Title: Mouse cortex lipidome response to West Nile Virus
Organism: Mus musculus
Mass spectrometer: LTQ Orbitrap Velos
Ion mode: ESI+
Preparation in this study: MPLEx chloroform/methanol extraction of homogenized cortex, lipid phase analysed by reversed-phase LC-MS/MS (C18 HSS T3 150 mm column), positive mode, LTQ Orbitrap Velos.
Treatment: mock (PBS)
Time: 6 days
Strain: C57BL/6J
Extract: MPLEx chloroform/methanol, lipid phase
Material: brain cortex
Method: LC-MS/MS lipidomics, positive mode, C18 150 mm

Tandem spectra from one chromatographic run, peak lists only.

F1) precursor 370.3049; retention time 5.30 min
          m/z (Th) relative abundance
           328.081                100
           318.215                 43
           282.154                 41
           194.114                 32
           352.190                 25
           165.111                 24
           268.154                 24
           209.152                 23
           353.252                 22
           296.182                 21
           170.115                 20
           278.886                 18
           281.155                 17
           283.797                 17
           230.965                 16
           195.873                 16
           273.173                 15
           155.046                 15
           194.817                 15
           154.166                 15
           237.032                 15
           143.144                 15

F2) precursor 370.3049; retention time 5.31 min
          m/z (Th) relative abundance
           325.186                100
           353.261                 98
           352.207                 97
           294.250                 30
           324.389                 28
           338.331                 27
           307.243                 26
           328.144                 23
           312.299                 20
           199.211                 17
           211.184                 17
           282.015                 16
           335.204                 15
           194.221                 15
           292.250                 12
           306.103                 11
           280.289                 11
           310.247                 10
           327.194                  9
           334.169                  9
           296.144                  8
           238.078                  8

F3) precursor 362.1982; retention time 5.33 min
          m/z (Th) relative abundance
           345.125                100
           279.050                 99
           205.973                 11
           157.125                  7
           159.150                  6
           344.155                  6
           328.202                  3
           140.091                  2

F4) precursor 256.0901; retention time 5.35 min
          m/z (Th) relative abundance
           225.098                100
           238.074                 80
           239.086                 17
           111.101                 16
           179.053                 16
           237.171                 12
           226.248                 10
           207.048                 10
           220.163                  6
           224.163                  5
           219.125                  3
           196.151                  3
           221.270                  3
           112.123                  2

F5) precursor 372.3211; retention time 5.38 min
          m/z (Th) relative abundance
           356.065                100
           354.245                 41
           327.178                 33
           309.214                 23
           260.154                 16
           355.207                 13
           307.264                 10
           296.195                  9
           268.153                  7
           326.356                  7
           242.170                  6
           245.967                  6
           291.228                  5
           216.136                  5
           340.321                  5
           147.095                  5
           241.117                  4
           308.370                  4
           269.265                  4
           202.070                  4
           129.065                  4
           259.045                  4

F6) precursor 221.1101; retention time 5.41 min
          m/z (Th) relative abundance
           175.121                100
           203.164                 88
           193.093                 32
           179.062                 30
           161.024                 29
           164.866                 24
           185.189                 17
           159.102                 15
           109.073                  8
           146.917                  6
           110.123                  2

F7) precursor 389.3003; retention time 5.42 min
          m/z (Th) relative abundance
           372.171                100
           371.186                 99
           172.133                 76
           170.117                 75
           291.191                 65
           155.106                 53
           149.024                 47
            93.069                 44
           229.101                 39
           101.014                 39
           380.193                 38
           381.048                 36
           241.894                 35

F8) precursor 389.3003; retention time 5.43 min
          m/z (Th) relative abundance
           344.232                100
           371.229                 54
           326.379                 41
           372.202                 31
           308.236                 29
           172.062                 28
           236.143                 27
           273.241                 16
           291.265                 14
           208.140                 13
           155.126                 13
           290.224                 12
           222.151                 11
           165.158                  9
           306.334                  9
           219.172                  8
           212.179                  8
           255.235                  8
           279.097                  7
           226.082                  6
           346.204                  6
           254.309                  6

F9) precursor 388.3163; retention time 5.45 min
          m/z (Th) relative abundance
           233.083                100
           371.152                 85
           350.229                 34
           352.241                 27
           216.096                 26
           296.119                 18
            96.940                 17
           128.959                 12
           134.176                 11

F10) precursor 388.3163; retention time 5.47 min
          m/z (Th) relative abundance
           371.241                100
           370.158                 83
           343.065                 73
           325.210                 55
           233.074                 35
           350.189                 25
           356.244                 21
           341.711                 21
           270.216                 20
           216.104                 17
           225.044                 15
           283.130                 10
           237.112                 10
           352.202                  9
           173.111                  9
           360.217                  8
           228.272                  8
           259.175                  8
           353.382                  8
           182.047                  8
           242.045                  7
           328.186                  7

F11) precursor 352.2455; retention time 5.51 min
          m/z (Th) relative abundance
           352.241                100
           334.212                 85
           335.239                 23
           306.318                 11
           220.077                  9
           292.177                  9
           317.289                  8
           277.102                  8
           194.162                  7
           278.181                  7
           291.228                  6
           252.197                  6
           221.198                  6
           207.057                  5
           299.276                  5
           333.317                  4
           305.275                  4
           225.094                  4
           224.125                  4
           320.197                  4
           308.305                  4
           208.102                  3

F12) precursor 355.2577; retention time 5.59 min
          m/z (Th) relative abundance
           338.208                100
           266.969                 15
           320.309                  5
           337.273                  5

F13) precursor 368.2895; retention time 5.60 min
          m/z (Th) relative abundance
           194.115                100
           224.125                 64
           322.198                 35
           350.230                 33
           254.135                 19
           294.166                 13
           238.141                 12
           268.152                 11
           165.112                 10
           220.130                 10
           280.152                  9
           180.099                  9
           210.109                  7
           206.114                  6
           264.155                  5
           266.137                  5
           236.125                  4
           368.294                  4
           336.266                  4
           152.068                  4
           223.132                  3
           150.088                  3

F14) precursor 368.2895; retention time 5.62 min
          m/z (Th) relative abundance
           224.044                100
           194.077                100
           350.175                 92
           268.060                 55
           238.130                 48
           322.168                 31
           351.202                 28
           254.118                 17
           210.046                 16
           292.027                 13
           280.030                 13
           294.074                 13
           323.175                 12
           336.217                 11
           282.142                  9
           266.177                  9
           180.043                  8
           225.099                  7
           206.072                  7
           293.151                  7
           310.243                  7
           220.020                  6

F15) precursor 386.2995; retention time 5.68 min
          m/z (Th) relative abundance
           369.163                100
           350.302                 96
           368.144                 80
           341.064                 73
           276.134                 55
           354.136                 27
           187.084                 19
           275.274                 18
           266.150                 15
           180.013                 12
           288.215                 12
           323.149                 11
           307.195                 11
           354.954                 10
           207.201                 10
           235.036                 10
           131.875                  9
           358.381                  9
           238.122                  9
           254.193                  9
           138.842                  8
           133.082                  8

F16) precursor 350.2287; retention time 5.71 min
          m/z (Th) relative abundance
           224.127                100
           220.157                 49
           332.232                 32
           238.185                 12
           222.133                 10
           250.248                 10
           333.171                  8
           194.129                  8
           210.112                  7
           207.938                  6
           224.982                  4
           318.207                  4
           180.087                  4
           269.249                  4
           294.107                  3
           290.181                  3
           262.249                  3
           234.084                  3
           346.386                  2
           265.272                  2
           289.308                  2
           322.061                  2

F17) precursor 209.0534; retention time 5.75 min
          m/z (Th) relative abundance
           181.002                100
           126.929                 26
           179.995                 11
           167.029                  8
           191.008                  8
           164.957                  4
           140.899                  3
           125.054                  3

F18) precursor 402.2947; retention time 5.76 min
          m/z (Th) relative abundance
           385.166                100
           233.084                 47
           206.072                 13
           384.186                  5
           170.096                  5
           292.226                  4
           185.127                  3
           366.223                  3
           384.338                  3
           170.115                  3
           172.132                  3

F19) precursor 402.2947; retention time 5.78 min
          m/z (Th) relative abundance
           357.185                100
           233.072                 64
           385.247                 42
           339.240                 38
           383.736                 25
           185.116                 19
           366.239                 14
           304.239                 12
           292.289                 10
           353.257                  8
           172.128                  7
           321.211                  5
           346.139                  5
           274.298                  5
           291.201                  5
           123.025                  4
           191.195                  4
           211.019                  4
           241.009                  3
           267.993                  3
           365.394                  3
           370.218                  3

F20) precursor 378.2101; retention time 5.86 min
          m/z (Th) relative abundance
           361.128                100
           295.071                 92
           360.164                 23
           294.082                 16
           208.000                 11
           221.024                  6
           173.099                  6
           171.196                  6
           293.157                  3
           237.122                  3
           170.095                  3
           154.102                  3
           205.862                  3
           249.106                  3

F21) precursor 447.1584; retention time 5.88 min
          m/z (Th) relative abundance
           429.173                100
           430.295                 55
           431.128                 21
           140.966                 15
           412.328                 14
           413.391                 13
           289.231                 10
           415.294                  8
           411.128                  8
           263.101                  7
           293.215                  7
           277.248                  6
           389.018                  6
           276.162                  6
           388.136                  6
           261.150                  5
           349.239                  5
           359.186                  5
           400.209                  5
           336.179                  4
           401.079                  4
           395.374                  4

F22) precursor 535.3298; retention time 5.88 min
          m/z (Th) relative abundance
           224.083                100
           207.057                 50
           334.234                 17
           226.081                 17
           209.053                 10
           179.062                  8
           500.336                  7
           308.183                  7
           210.110                  7
           250.141                  5
           501.317                  5
           348.215                  5
           224.126                  4
           194.115                  4
           318.241                  4
           483.311                  3
           349.239                  3
           389.274                  3
           400.185                  3
           399.726                  2
           127.828                  2
           388.005                  2

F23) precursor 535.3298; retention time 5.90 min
          m/z (Th) relative abundance
           224.007                100
           294.217                 47
           312.189                 34
           226.067                 18
           292.193                 17
           517.351                 15
           310.282                 12
           207.078                 11
           518.416                  8
           276.238                  5
           225.121                  4
           334.204                  4
           209.029                  4
           308.214                  3
           500.411                  2
           477.242                  2

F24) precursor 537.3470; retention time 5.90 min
          m/z (Th) relative abundance
           300.062                100
           299.061                 94
           149.045                 90
           281.050                 85
           282.051                 78
           226.080                 68
           537.345                 66
           416.036                 65
           224.083                 53
           209.054                 40
           207.057                 35
           345.976                 30
           360.028                 22
           415.033                 21
           350.280                 21
           167.055                 19
           150.043                 19
           344.976                 19
           210.110                 17
           342.018                 15
           221.083                 13
           472.390                 12

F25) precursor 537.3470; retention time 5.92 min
          m/z (Th) relative abundance
           223.986                100
           520.179                 40
           225.995                 37
           296.209                 36
           519.509                 28
           294.209                 21
           504.046                 15
           312.186                 15
           206.968                 11
           314.255                  9
           278.152                  6
           479.127                  5
           208.965                  5
           281.985                  4
           224.971                  4
           280.950                  4
           350.294                  3
           490.466                  3
           474.379                  3
           295.335                  2
           491.433                  2
           505.223                  2

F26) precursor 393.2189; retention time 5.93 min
          m/z (Th) relative abundance
           393.220                100
           337.023                 10
           263.121                  2
           163.015                  1
           375.205                  1
           239.046                  1
           175.015                  1
           151.015                  1

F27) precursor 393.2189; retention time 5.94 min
          m/z (Th) relative abundance
           337.021                100
           375.251                 56
           376.288                 13
           338.139                  7
           363.203                  6
           361.244                  6
           155.171                  5
           263.293                  5
           358.381                  5
           239.148                  4
           348.322                  4
           346.232                  4
           281.137                  3
           347.225                  3
           223.021                  3

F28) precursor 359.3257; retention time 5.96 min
          m/z (Th) relative abundance
           341.187                100
           342.195                 48
           210.261                 36
           294.216                 36
           311.276                 23
           312.299                 19
           155.141                 18
           293.359                 16
           277.100                 12
           205.111                 12
           186.094                 11
           357.402                 10
           283.260                  9
           239.209                  8
           292.711                  8
           193.175                  7
           299.172                  6
           233.292                  6
           338.950                  6
           323.072                  6
           200.197                  6
           324.227                  5

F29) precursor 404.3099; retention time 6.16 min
          m/z (Th) relative abundance
           386.194                100
           247.034                 39
           359.160                 22
           276.187                 18
           387.175                 16
           341.219                  8
           294.204                  7
           321.113                  6
           233.104                  6
           185.085                  6
           228.111                  6
           158.106                  3

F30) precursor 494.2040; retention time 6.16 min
          m/z (Th) relative abundance
           393.085                100
           337.023                 50
           224.989                 30
           194.979                  8
           170.117                  8
           459.311                  7
           419.743                  7
           384.888                  6
           116.035                  6
            93.070                  6
           300.254                  5
           347.668                  5
           365.881                  5
           289.937                  5
           230.098                  5
           415.780                  5
           155.161                  5

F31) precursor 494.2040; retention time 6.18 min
          m/z (Th) relative abundance
           476.308                100
           449.134                 98
           477.286                 61
           462.340                 34
           459.377                 32
           475.432                 26
           448.390                 21
           458.349                 20
           441.275                  9
           431.203                  8
           436.145                  8
           368.104                  8
           393.215                  7
           434.269                  7
           347.261                  7
           278.308                  7
           322.080                  6
           279.199                  6
           432.193                  6
           461.379                  6
           305.228                  6
           216.081                  6

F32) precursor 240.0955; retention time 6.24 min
          m/z (Th) relative abundance
           222.052                100
           209.000                 31
           221.018                 23
           208.023                  6
           181.019                  5
           223.202                  4

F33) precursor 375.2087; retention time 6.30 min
          m/z (Th) relative abundance
           330.212                100
           358.189                 70
           221.086                 53
           310.287                 42
           278.185                 39
           292.261                 29
           293.193                 29
           185.059                 28
           311.248                 27
           312.218                 23
           357.223                 19
           210.129                 13
           172.030                 12
           294.328                 12
           328.283                 11
           226.067                 10
           198.114                  8
           227.167                  7
           277.293                  7
           356.259                  6
           202.182                  5
           168.024                  4

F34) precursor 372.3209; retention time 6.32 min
          m/z (Th) relative abundance
           356.031                100
           296.139                 34
           355.323                 22
           309.153                 18
           327.228                 17
           354.254                 14
           260.131                 13
           334.243                 11
           259.017                  7
           147.117                  6
           314.237                  6
           254.071                  4
           241.081                  4
           129.035                  4
           224.069                  4
           308.235                  3
           242.114                  3
           291.216                  2
           326.189                  2
           293.161                  2
           281.176                  2
           340.389                  2

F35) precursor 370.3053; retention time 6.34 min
          m/z (Th) relative abundance
           334.235                100
           194.115                 40
           268.151                 15
           328.082                 13
           316.226                 11
           180.099                  8
           211.134                  7
           317.180                  7
           210.078                  6
           107.073                  6
           366.240                  6
           276.207                  6
           242.222                  6
            91.891                  6
           151.902                  5
           128.143                  5
           109.080                  5
           215.836                  5

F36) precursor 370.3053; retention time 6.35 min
          m/z (Th) relative abundance
           334.146                100
           353.157                 52
           352.204                 39
           194.070                 32
           294.257                 18
           312.075                 13
           335.186                 11
           325.154                  7
           224.104                  6
           210.116                  6
           155.026                  6
           328.077                  5
           268.106                  5
           216.212                  4
           225.067                  4
           317.331                  4
           281.056                  4
           238.052                  4
           211.073                  4
           307.265                  4
           266.216                  4
           241.127                  3

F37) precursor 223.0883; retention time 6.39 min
          m/z (Th) relative abundance
           157.024                100
           160.916                100
           128.003                 81
            83.916                 78
           136.116                 67
            63.020                 40
           217.948                 37
           194.091                 36
           187.908                 31

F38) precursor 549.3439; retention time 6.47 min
          m/z (Th) relative abundance
           334.235                100
           238.104                 83
           194.116                 49
           517.342                 38
           128.954                 25
           232.130                 24
           150.096                 24
           359.258                 21
           382.819                 21
           139.850                 21
           460.175                 21
           152.110                 20
           355.022                 20
           527.888                 20
           230.030                 19
           148.011                 19
           102.059                 17

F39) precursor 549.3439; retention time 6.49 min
          m/z (Th) relative abundance
           238.039                100
           531.334                 28
           240.013                 25
           334.313                 15
           532.276                  8
           503.349                  8
           487.262                  5
           502.469                  5
           491.410                  5
           513.583                  5
           489.196                  5
           378.294                  5
           220.138                  4
           530.364                  4
           517.290                  4
           294.258                  4
           390.253                  4
           420.207                  3
           419.288                  3
           254.078                  3
           519.561                  3
           350.268                  3

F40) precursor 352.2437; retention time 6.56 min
          m/z (Th) relative abundance
           334.205                100
           194.160                 48
           224.102                 42
           250.101                 41
           316.269                 22
           210.114                 21
           236.200                 20
           278.227                 18
           335.276                 13
           264.113                 13
           249.204                 13
           206.148                 11
           317.232                 10
           220.012                 10
           208.088                 10
           180.110                  9
           292.186                  9
           238.120                  7
           221.221                  6
           270.302                  5
           166.084                  5
           263.200                  4

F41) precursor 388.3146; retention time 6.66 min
          m/z (Th) relative abundance
           334.205                100
           305.141                 42
           221.111                 36
           370.268                 35
           352.241                 30
           350.232                 25
           206.076                 19
           302.684                 17
           219.135                 16
           164.921                 16
           133.085                 15
           371.280                 14
           139.110                 14
           272.187                 14
           175.217                 13
           178.107                 13

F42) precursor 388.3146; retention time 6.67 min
          m/z (Th) relative abundance
           370.409                100
           371.199                 60
           334.242                 33
           352.233                 30
           330.388                 20
           325.249                 20
           340.286                 18
           343.171                 16
           305.252                 15
           282.137                 11
           328.238                  9
           342.299                  8
           246.972                  7
           358.331                  7
           210.069                  7
           153.163                  6
           273.213                  6
           324.292                  6
           186.141                  6
           332.138                  6
           290.199                  5
           234.270                  5

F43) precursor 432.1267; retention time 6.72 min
          m/z (Th) relative abundance
           137.045                100
           415.269                 96
            98.984                 22
           296.258                 13
           414.230                 13
           279.231                 10
           247.099                  7
           208.953                  5
           233.083                  4
           209.957                  3
           261.221                  3
           233.225                  3
           210.948                  2
           156.101                  2

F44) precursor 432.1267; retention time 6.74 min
          m/z (Th) relative abundance
           415.247                100
           296.296                 41
           414.245                 27
           320.939                 18
           321.953                 17
           318.899                  7
           238.147                  6
           247.124                  6
           319.962                  6
           322.964                  5
           137.081                  4
           210.934                  3
           279.176                  3
           394.248                  2
           208.793                  2
           372.110                  2

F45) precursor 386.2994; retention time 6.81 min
          m/z (Th) relative abundance
           369.172                100
           277.216                 61
           276.231                 57
           259.205                 38
           350.225                 32
           350.203                 32
           185.132                 22
           332.189                 21
           107.084                 16
           109.065                 16
           220.175                 14
           205.174                 14
           171.865                 13
           238.726                 13
           258.207                 12

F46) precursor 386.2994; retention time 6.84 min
          m/z (Th) relative abundance
           368.105                100
           350.187                 89
           369.174                 54
           323.190                 38
           276.225                 26
           249.241                 19
           326.223                 19
           339.284                 17
           183.178                 15
           228.015                 15
           290.159                 14
           328.091                 14
           308.984                 13
           286.087                 12
           191.091                 11
           330.267                 11
           274.099                 10
           201.013                 10
           332.255                  9
           299.982                  9
           297.212                  8
           341.335                  8

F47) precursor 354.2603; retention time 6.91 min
          m/z (Th) relative abundance
           354.260                100
           266.998                 24
           336.327                 12
           319.278                  4
           199.992                  3
           337.153                  2
           194.100                  2
           285.123                  2
           237.042                  2
           183.899                  2
           126.061                  2
           338.919                  2
           296.209                  2
           248.945                  1
           188.002                  1
           285.926                  1
           273.986                  1
           258.308                  1
           167.059                  1
           317.112                  1
           254.923                  1
            74.109                  1

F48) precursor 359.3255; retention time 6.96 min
          m/z (Th) relative abundance
           296.252                100
           210.104                 86
           342.217                 72
           341.225                 46
           294.210                 37
           311.218                 34
           314.269                 33
           278.231                 31
           211.079                 27
           185.100                 26
           293.208                 23
           312.257                 13
           277.205                 10
           193.064                  8
           324.261                  7
           295.243                  7
           224.023                  4
           186.139                  3
           168.145                  3
           292.245                  2
           323.369                  2
           276.225                  2

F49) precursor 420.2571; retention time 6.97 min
          m/z (Th) relative abundance
           267.206                100
           222.085                 40
           220.088                 30
           263.111                 26
           249.096                 25
           215.127                 20
           402.156                 11
           250.080                 10
           143.070                  9
           402.205                  9
           171.148                  8
           154.041                  8
           250.102                  8
           389.175                  8
           223.091                  7
           111.044                  6
           265.188                  6
           384.142                  5
           221.067                  4
           154.022                  4
           180.102                  4
           400.141                  4

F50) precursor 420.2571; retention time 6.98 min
          m/z (Th) relative abundance
           375.177                100
           215.055                 43
           402.192                 15
           403.234                 12
           343.162                  9
           267.137                  8
           411.840                  7
           263.110                  6
           312.318                  6
           357.226                  5
           249.096                  4
           294.203                  4
           374.208                  4
           276.064                  3
           389.150                  3
           127.085                  3
           222.120                  3
           388.265                  3
           261.204                  2
           335.229                  2
           275.122                  2
           310.255                  2

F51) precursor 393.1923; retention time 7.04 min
          m/z (Th) relative abundance
           375.145                100
           239.973                 46
           376.119                 41
           336.999                 16
           357.113                 11
           335.181                 11
           292.233                  6
           345.168                  5
           171.064                  5
           358.124                  5
           222.047                  5
           293.199                  4
           348.213                  4
           216.143                  3
           330.257                  3
           215.182                  3
           291.187                  3
           177.076                  2
           346.128                  2
           185.061                  2
           329.408                  2

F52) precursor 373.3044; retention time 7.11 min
          m/z (Th) relative abundance
           356.322                100
           329.053                 37
           311.115                 23
           357.263                 21
           340.136                 18
           210.130                 17
           204.213                 16
           228.121                 13
           334.343                 12
           358.106                 10
           248.091                 10
           242.027                  8
           318.911                  7
           343.863                  7
           230.921                  7
           154.122                  6
           342.286                  6
           316.359                  6
           255.258                  6
           264.172                  6
           172.166                  5
           330.259                  5

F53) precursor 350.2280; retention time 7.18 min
          m/z (Th) relative abundance
           332.251                100
           262.216                 74
           220.105                 58
           206.225                 47
           224.185                 31
           333.353                 27
           315.309                 23
            69.059                 19
           207.107                 18
           308.136                 17
           276.272                 16
           236.208                 15
           242.031                 11
           277.179                 11
           196.773                 10
           151.144                 10
           192.066                  8
           327.861                  7
           334.147                  6
           195.106                  6
           250.979                  6
           171.020                  6

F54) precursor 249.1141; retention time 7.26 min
          m/z (Th) relative abundance
           220.036                100
           179.111                 55
           222.038                 52
           231.230                 46
           151.093                 31
           161.105                 31
           189.025                 24
           177.111                 13
            50.932                 13
           212.939                 12
           220.852                 12
            61.025                  9
           224.262                  9
           105.107                  8
           125.020                  8
            98.995                  7
           218.818                  6
           175.200                  4

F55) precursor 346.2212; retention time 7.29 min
          m/z (Th) relative abundance
           200.200                100
           328.191                 44
           272.316                 12
           155.083                 11
           288.171                  9
           240.104                  7
           329.050                  6
           135.066                  5
           138.901                  4
           203.254                  4
           118.913                  3
           310.162                  3
           311.206                  3
           183.083                  3
           177.155                  3
           301.743                  3
           164.114                  3

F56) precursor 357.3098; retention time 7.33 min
          m/z (Th) relative abundance
           294.220                100
           312.197                 96
           172.069                 21
           276.206                 14
           212.113                 12
           339.367                 10
           245.228                  5
           168.211                  3
           239.214                  3
           170.064                  2
           277.249                  2

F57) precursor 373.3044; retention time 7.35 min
          m/z (Th) relative abundance
           328.155                100
           210.090                 72
           310.206                 52
           193.078                 30
           224.077                 16
           292.199                 13
           356.908                 12
           172.071                 12
           294.273                 11
           202.093                 10
           155.040                  6
           355.265                  6
           275.257                  5
           293.243                  5
           198.138                  4
           170.035                  4
           207.064                  3
           175.081                  3
           184.057                  2

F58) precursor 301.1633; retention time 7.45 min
          m/z (Th) relative abundance
           240.231                100
           284.087                 43
           206.759                 38
           106.866                 33
           200.813                 29
           191.874                 29
           169.911                 26

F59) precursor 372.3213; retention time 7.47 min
          m/z (Th) relative abundance
           356.037                100
           327.204                 39
           334.185                 15
           309.195                 15
           260.140                 13
           354.252                 13
           355.133                 11
           314.243                  7
           242.182                  5
           336.218                  5
           259.217                  4
           147.084                  4
           241.087                  4
           296.359                  3
           187.089                  3
           344.228                  3
           129.005                  3
           240.162                  3
           263.054                  2
           281.219                  2

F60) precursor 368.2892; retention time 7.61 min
          m/z (Th) relative abundance
           266.135                100
           334.235                 52
           194.115                 38
           252.120                 30
           180.099                 23
           152.068                 22
           165.112                 20
           332.219                 20
            94.026                 19
           248.125                 10
           166.084                  9
           350.228                  8
           220.130                  8
           309.206                  8
           151.096                  8
           136.072                  7
           206.114                  7
           108.043                  6
           138.052                  6
           222.111                  6
           137.081                  5
           109.101                  4

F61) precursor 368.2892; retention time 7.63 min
          m/z (Th) relative abundance
           334.178                100
           350.227                 40
           266.076                 36
           194.049                 25
           252.095                 22
           310.234                 21
           351.272                 20
           309.262                 17
           323.275                 17
           248.104                 13
           332.231                 13
           292.217                 12
           220.136                 11
           180.060                  9
           210.098                  9
           166.057                  9
           152.079                  9
           182.016                  8
           222.164                  8
           280.152                  5
           333.201                  5
           196.049                  5

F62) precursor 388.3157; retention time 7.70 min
          m/z (Th) relative abundance
           296.189                100
           343.122                 91
           278.262                 72
           325.177                 11
           371.308                  9
           352.238                  6
           370.320                  5
           163.017                  4
           294.210                  4
           297.117                  3
           295.240                  3
           330.169                  2
           323.736                  2

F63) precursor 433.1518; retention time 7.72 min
          m/z (Th) relative abundance
           320.920                100
           377.048                 73
           322.826                 53
           279.032                 26
           416.261                 18
           244.935                 12
           261.077                 12
           262.113                  9
           215.159                  9
           318.800                  9
           335.129                  8
           210.832                  7
           415.303                  7
           222.998                  7
           247.139                  6
           208.913                  6
           377.738                  4
           414.386                  3
           226.970                  3
           271.213                  3
           399.371                  3
           248.147                  2
